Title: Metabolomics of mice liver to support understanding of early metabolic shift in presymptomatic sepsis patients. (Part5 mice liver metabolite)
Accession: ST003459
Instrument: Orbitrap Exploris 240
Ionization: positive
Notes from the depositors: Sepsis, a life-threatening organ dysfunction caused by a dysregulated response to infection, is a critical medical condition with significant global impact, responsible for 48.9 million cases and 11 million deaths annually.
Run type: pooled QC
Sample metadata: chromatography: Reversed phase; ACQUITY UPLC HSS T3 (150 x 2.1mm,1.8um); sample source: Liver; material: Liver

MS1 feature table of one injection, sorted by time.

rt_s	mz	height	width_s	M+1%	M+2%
379	705.197	5.5e5	3	-	-
379	337.203	5.4e5	3	-	-
379	880.992	5.0e5	2	-	-
379	704.595	5.0e5	2	-	-
379	132.102	3.0e5	3	-	-
379	185.165	2.8e5	3	-	-
379	331.095	2.6e5	3	-	-
379	169.086	2.5e5	5	-	-
379	587.332	2.3e5	5	-	-
379	620.834	1.4e5	3	-	-
379	511.964	1.3e5	5	-	-
380	295.165	7.8e5	3	-	-
380	612.845	7.2e5	3	69	-
380	235.670	6.4e5	3	-	-
380	409.208	6.4e5	3	-	-
380	750.883	6.0e5	3	99	-
380	704.796	5.8e5	3	-	-
380	239.137	4.5e5	4	-	-
380	470.334	4.5e5	3	-	-
380	642.819	4.1e5	3	-	-
380	392.182	4.1e5	3	-	-
380	468.288	3.7e5	3	-	-
380	587.498	3.1e5	3	-	-
380	300.192	2.7e5	5	-	-
380	452.237	2.5e5	3	-	-
380	501.256	1.9e5	4	-	-
380	596.791	1.5e5	4	-	-
381	259.105	1.4e6	3	-	-
381	120.081	1.0e6	3	-	-
381	353.722	4.0e5	3	-	-
381	390.248	3.8e5	3	-	-
381	183.102	3.3e5	5	-	-
381	458.310	3.1e5	3	-	-
381	390.177	2.8e5	3	-	-
381	360.202	2.7e5	3	-	-
381	670.369	2.6e5	3	-	-
381	318.191	2.0e5	3	-	-
381	199.144	1.6e5	4	-	-
381	659.383	8.5e5	3	60	-
381	467.734	7.7e5	3	37	-
381	678.339	7.2e5	3	86	-
381	292.129	6.4e5	3	-	-
381	464.196	6.3e5	3	-	-
381	573.813	6.0e5	3	64	-
381	726.894	5.1e5	3	66	-
381	731.394	4.1e5	3	113	-
381	439.924	3.8e5	3	58	-
381	321.192	3.2e5	3	-	-
381	187.108	3.0e5	3	-	-
381	407.767	2.9e5	3	-	-
381	388.724	2.8e5	3	-	-
381	418.265	2.3e5	3	-	-
381	172.133	2.1e5	4	-	-
381	830.430	2.1e5	3	-	-
381	638.343	1.6e5	3	-	-
382	327.201	1.2e6	3	-	-
382	436.237	1.2e6	3	44	-
382	441.264	1.1e6	3	59	-
382	537.327	7.9e5	3	68	-
382	696.373	7.5e5	3	115	-
382	452.255	6.7e5	3	51	-
382	836.117	4.9e5	3	147	-
382	472.806	3.4e5	3	-	-
382	503.325	3.4e5	3	-	-
382	638.592	3.1e5	3	-	-
382	522.291	3.0e5	3	63	-
382	364.700	2.9e5	3	-	-
382	638.842	2.1e5	2	-	-
382	707.895	2.0e5	3	72	-
382	568.323	1.8e5	2	-	-
382	608.841	1.8e5	3	-	-
382	653.354	1.7e5	3	-	-
382	490.284	1.6e5	3	-	-
382	550.315	1.6e5	3	-	-
382	395.726	1.4e5	5	-	-
382	401.239	1.3e5	3	-	-
382	396.212	1.2e5	3	-	-
383	691.353	1.2e6	3	35	-
383	329.150	7.8e5	3	-	-
383	565.304	7.2e5	3	104	-
383	416.213	5.4e5	3	24	-
383	645.350	4.7e5	3	-	-
383	617.388	3.8e5	2	-	-
383	659.605	3.7e5	3	-	-
383	617.137	3.7e5	2	105	-
383	645.099	3.5e5	2	-	-
383	346.180	3.3e5	3	-	-
383	507.267	3.2e5	3	-	-
383	287.137	2.9e5	3	-	-
383	595.341	2.8e5	3	-	-
383	319.140	2.8e5	3	-	-
383	389.559	2.3e5	3	64	-
383	261.144	2.1e5	3	-	-
383	261.127	1.9e5	5	-	-
383	357.171	1.8e5	3	-	-
383	386.738	1.6e5	3	-	-
383	583.835	1.6e5	3	-	-
383	659.353	1.5e5	3	-	-
383	540.663	1.4e6	3	95	-
383	272.186	8.5e5	3	-	-
383	632.304	6.6e5	3	-	-
383	333.156	6.0e5	3	-	-
383	253.164	4.0e5	3	-	-
383	393.745	3.6e5	3	-	-
383	516.319	2.7e5	3	-	-
384	576.827	7.5e5	3	65	-
384	379.221	6.0e5	3	-	-
384	384.887	5.0e5	3	68	-
384	591.326	3.6e5	3	-	-
384	532.779	3.5e5	3	66	-
384	784.690	2.3e5	3	-	-
385	620.892	3.4e5	3	-	-
385	672.710	3.1e5	4	-	-
385	537.783	3.0e5	3	63	-
385	163.075	3.0e5	3	-	-
385	202.084	2.7e5	3	-	-
385	149.074	2.7e5	3	-	-
385	756.082	2.7e5	3	152	-
385	627.655	2.6e5	3	-	-
385	786.644	2.6e5	3	-	-
385	672.543	2.2e5	3	141	-
385	806.851	1.8e5	3	-	-
385	807.254	1.6e5	3	-	-
385	807.053	1.5e5	3	-	-
385	786.443	1.3e5	3	-	-
385	278.233	1.3e5	3	-	-
385	418.753	1.1e6	3	43	-
385	302.207	9.7e5	5	-	-
385	579.293	4.9e5	3	62	-
385	324.189	4.3e5	5	-	-
385	387.260	3.8e5	2	-	-
385	786.845	3.6e5	3	-	-
385	649.341	3.0e5	3	58	-
385	532.280	2.6e5	4	-	-
385	503.748	2.0e5	3	-	-
385	328.127	2.0e5	3	-	-
385	650.859	1.7e5	3	-	-
385	741.921	1.5e5	3	-	-
385	534.285	1.3e5	7	-	-
386	482.764	9.6e5	3	55	-
386	524.598	9.3e5	3	80	-
386	402.233	6.7e5	3	20	-
386	366.202	3.4e5	5	-	-
386	539.257	3.4e5	3	-	-
386	361.714	3.0e5	3	-	-
386	691.865	2.9e5	3	-	-
386	703.379	2.8e5	3	-	-
386	771.712	1.7e5	3	-	-
386	541.295	1.3e5	3	-	-
387	632.011	9.6e5	3	118	-
387	491.254	8.6e5	3	45	-
387	105.033	8.1e5	3	-	-
387	180.065	7.6e5	3	-	-
387	701.912	6.6e5	3	85	-
387	613.331	6.3e5	3	55	-
387	346.216	5.4e5	3	-	-
387	742.421	4.6e5	3	-	-
387	780.947	3.7e5	3	119	-
387	474.511	3.5e5	3	-	-
387	431.261	3.2e5	3	-	-
387	564.343	3.2e5	3	91	-
387	474.260	3.1e5	3	54	-
387	786.394	2.7e5	4	76	-
387	672.342	2.4e5	3	-	-
387	641.004	2.0e5	4	107	-
387	712.904	1.9e5	3	-	-
387	651.860	1.2e5	3	-	-
387	724.380	8.2e5	3	70	-
387	281.150	8.1e5	3	-	-
387	202.107	7.7e5	3	-	-
387	216.123	7.5e5	3	-	-
387	767.947	6.3e5	3	96	-
387	724.129	6.3e5	3	98	-
387	686.390	5.5e5	3	64	-
387	272.089	5.3e5	3	-	-
387	390.202	3.9e5	3	-	-
387	202.180	2.6e5	3	-	-
387	529.268	2.6e5	3	98	-
387	557.322	2.3e5	3	-	-
387	590.319	2.2e5	3	-	-
387	303.211	1.8e5	4	-	-
387	81.070	1.8e5	3	-	-
387	507.227	1.6e5	3	-	-
388	733.902	8.4e5	3	91	-
388	706.386	5.3e5	3	65	-
388	701.044	4.4e5	3	-	-
388	701.712	3.8e5	3	-	-
388	215.139	3.8e5	3	-	-
388	354.200	3.8e5	3	-	-
388	421.256	3.8e5	3	-	-
388	316.223	2.7e5	5	-	-
388	430.302	2.5e5	3	-	-
388	391.238	2.4e5	3	-	-
388	334.140	2.0e5	5	-	-
388	156.102	1.9e5	3	-	-
388	903.477	1.4e5	3	-	-
389	784.083	1.1e6	3	125	-
389	678.109	9.9e5	3	49	-
389	658.360	9.9e5	3	72	-
389	678.360	9.1e5	3	-	-
389	588.565	8.6e5	3	-	-
389	677.860	6.7e5	3	51	-
389	588.314	6.6e5	3	92	-
389	359.229	6.0e5	3	-	-
389	86.096	5.6e5	3	-	-
389	696.119	3.9e5	3	-	-
389	711.399	2.6e5	3	-	-
389	583.378	2.5e5	5	100	-
389	611.991	2.3e5	3	96	-
389	574.317	2.3e5	3	-	-
389	347.171	2.2e5	3	-	-
389	389.588	1.5e5	5	-	-
389	623.979	1.3e5	5	126	-
389	276.134	1.4e6	5	-	-
389	249.127	9.1e5	3	-	-
389	117.070	7.6e5	4	-	-
389	205.083	6.1e5	4	-	-
389	754.892	5.8e5	2	70	-
389	371.228	5.1e5	3	-	-
389	298.116	4.5e5	3	-	-
389	259.108	4.1e5	3	-	-
389	649.868	3.1e5	3	-	-
389	545.335	2.5e5	3	-	-
389	616.335	1.3e5	3	-	-
390	490.786	1.4e6	3	54	-
390	508.612	1.3e6	3	85	-
390	536.299	1.0e6	3	61	-
390	285.124	1.0e6	3	-	-
390	458.309	7.9e5	3	-	-
390	530.320	7.5e5	3	70	-
390	625.843	6.8e5	4	54	-
390	492.279	5.8e5	3	-	-
390	420.256	5.4e5	3	-	-
390	104.053	5.3e5	2	-	-
390	420.005	4.9e5	3	-	-
390	417.565	4.0e5	3	68	-
390	472.324	3.4e5	3	-	-
390	316.127	2.8e5	3	-	-
390	385.714	2.6e5	3	-	-
390	652.064	2.3e5	3	75	-
390	723.373	2.0e5	3	-	-
390	691.393	2.0e5	3	-	-
390	648.327	1.5e5	3	-	-
390	709.873	1.5e5	3	105	-
390	752.437	1.5e5	3	-	-
390	554.978	1.5e5	3	-	-
391	478.318	7.6e5	3	55	-
391	586.831	6.7e5	3	57	-
391	822.775	6.5e5	3	119	-
391	773.405	6.1e5	4	-	-
391	492.817	5.2e5	3	-	-
391	317.147	4.5e5	4	-	-
391	726.764	3.3e5	3	112	-
391	675.882	2.6e5	3	88	-
391	753.064	2.5e5	3	133	-
391	617.332	2.5e5	3	-	-
391	651.811	2.1e5	3	126	-
391	781.894	1.8e5	3	-	-
391	617.584	1.8e5	3	-	-
391	414.248	1.7e5	3	-	-
391	418.544	1.4e5	3	-	-
391	196.096	1.3e5	4	-	-
391	387.260	1.0e6	5	-	-
391	787.954	8.5e5	3	85	-
391	309.145	6.7e5	3	-	-
391	166.086	5.6e5	3	-	-
391	401.287	5.3e5	3	-	-
391	789.938	5.0e5	3	88	-
391	446.260	5.0e5	3	-	-
391	626.811	4.2e5	3	68	-
391	72.081	3.9e5	3	-	-
391	409.242	3.1e5	5	-	-
391	581.814	2.5e5	3	81	-
391	666.390	2.4e5	3	-	-
391	603.001	2.2e5	3	-	-
391	187.108	1.6e5	5	-	-
391	684.352	1.5e5	5	-	-
392	491.250	1.3e6	3	26	-
392	578.953	6.8e5	3	99	-
392	711.891	6.8e5	2	94	-
392	174.149	5.8e5	3	-	-
392	484.275	4.9e5	3	92	-
392	382.245	4.3e5	3	-	-
392	579.980	4.0e5	3	90	-
392	636.690	3.9e5	3	-	-
392	565.856	3.9e5	3	82	-
392	673.358	3.4e5	3	68	-
392	725.910	3.0e5	3	89	-
392	850.179	2.9e5	3	-	-
392	577.309	2.4e5	3	-	-
392	637.022	1.8e5	4	75	-
392	99.044	1.4e5	5	-	-
393	702.372	6.2e5	3	-	-
393	386.719	5.6e5	3	-	-
393	366.202	4.1e5	3	-	-
393	665.016	4.1e5	3	117	-
393	765.386	3.4e5	3	-	-
393	360.213	3.3e5	3	-	-
393	572.864	3.0e5	3	-	-
393	388.185	2.7e5	3	-	-
393	682.380	2.7e5	5	-	-
393	681.363	2.4e5	3	-	-
393	501.246	2.0e5	3	-	-
393	625.339	1.7e5	3	-	-
393	463.759	8.9e5	3	57	-
393	485.327	7.8e5	3	-	-
393	488.308	5.3e5	3	-	-
393	421.212	5.2e5	3	-	-
393	345.213	5.1e5	3	-	-
393	503.325	4.4e5	3	-	-
393	364.227	3.8e5	3	-	-
393	690.132	3.3e5	2	-	-
393	553.014	3.0e5	3	-	-
393	688.402	2.9e5	3	-	-
393	252.166	2.8e5	3	-	-
393	771.409	2.5e5	3	-	-
393	634.315	2.5e5	3	-	-
393	334.178	2.3e5	7	-	-
393	689.881	2.0e5	3	-	-
393	705.051	1.8e5	3	149	-
393	504.265	1.6e5	3	-	-
393	540.262	1.5e5	3	-	-
394	478.272	8.8e5	3	55	-
394	638.053	3.8e5	3	111	-
394	781.403	3.0e5	3	69	-
394	630.368	2.4e5	3	-	-
394	764.458	2.1e5	3	105	-
394	575.322	1.8e5	5	-	-
394	785.596	1.7e5	3	-	-
394	459.270	1.4e5	3	-	-
394	794.425	1.4e5	4	-	-
395	598.356	1.4e6	3	28	-
395	578.359	1.2e6	3	64	-
395	620.338	9.9e5	3	41	-
395	260.160	5.9e5	4	-	-
395	566.297	5.2e5	3	83	-
395	282.142	5.1e5	4	-	-
395	438.725	4.0e5	2	-	-
395	273.121	3.4e5	3	-	-
395	874.431	2.9e5	4	-	-
395	867.689	2.8e5	3	-	-
395	223.154	1.9e5	5	-	-
395	656.849	1.9e5	3	-	-
395	669.341	1.4e5	3	-	-
395	472.325	9.2e5	3	-	-
395	874.831	7.8e5	3	-	-
395	875.031	6.5e5	3	-	-
395	874.630	6.0e5	3	-	-
395	875.232	5.6e5	3	-	-
395	371.235	5.5e5	3	-	-
395	729.194	4.2e5	3	78	-
395	688.695	3.7e5	3	116	-
395	729.026	3.7e5	3	143	-
395	698.039	3.2e5	3	-	-
395	500.764	3.2e5	3	-	-
395	542.799	3.2e5	3	-	-
395	875.432	2.9e5	3	-	-
395	603.849	2.7e5	3	-	-
395	695.055	2.5e5	3	-	-
395	489.775	2.1e5	3	-	-
395	775.409	1.8e5	3	-	-
396	796.800	1.2e6	3	-	-
396	797.201	1.0e6	3	-	-
396	302.207	9.5e5	3	-	-
396	797.401	8.5e5	3	-	-
396	846.467	7.3e5	3	110	-
396	796.599	5.9e5	3	76	-
396	324.190	5.3e5	3	-	-
396	612.041	3.8e5	3	-	-
396	490.287	3.8e5	3	-	-
396	514.371	3.7e5	3	-	-
396	644.909	3.6e5	2	-	-
396	574.319	3.4e5	3	-	-
396	171.113	3.3e5	3	-	-
396	664.334	3.3e5	3	-	-
396	497.480	3.0e5	3	62	-
396	616.343	2.7e5	4	-	-
396	328.211	2.1e5	3	-	-
396	651.706	2.0e5	3	137	-
397	336.192	1.3e6	3	19	-
397	368.161	1.2e6	3	-	-
397	607.369	8.4e5	3	93	-
397	524.003	7.7e5	3	98	-
397	433.748	7.4e5	3	54	-
397	331.989	7.0e5	3	78	-
397	358.174	6.7e5	3	-	-
397	497.794	6.5e5	3	-	-
397	296.158	5.5e5	3	-	-
397	256.166	5.3e5	3	-	-
397	646.320	5.2e5	3	-	-
397	581.334	4.2e5	3	81	-
397	664.168	3.4e5	3	79	-
397	510.783	3.2e5	3	-	-
397	418.209	2.8e5	3	-	-
397	492.268	2.7e5	3	-	-
397	225.160	2.1e5	3	-	-
397	630.325	1.8e5	4	-	-
397	877.833	1.8e5	3	-	-
397	786.001	1.6e5	3	-	-
397	849.437	1.3e5	4	-	-
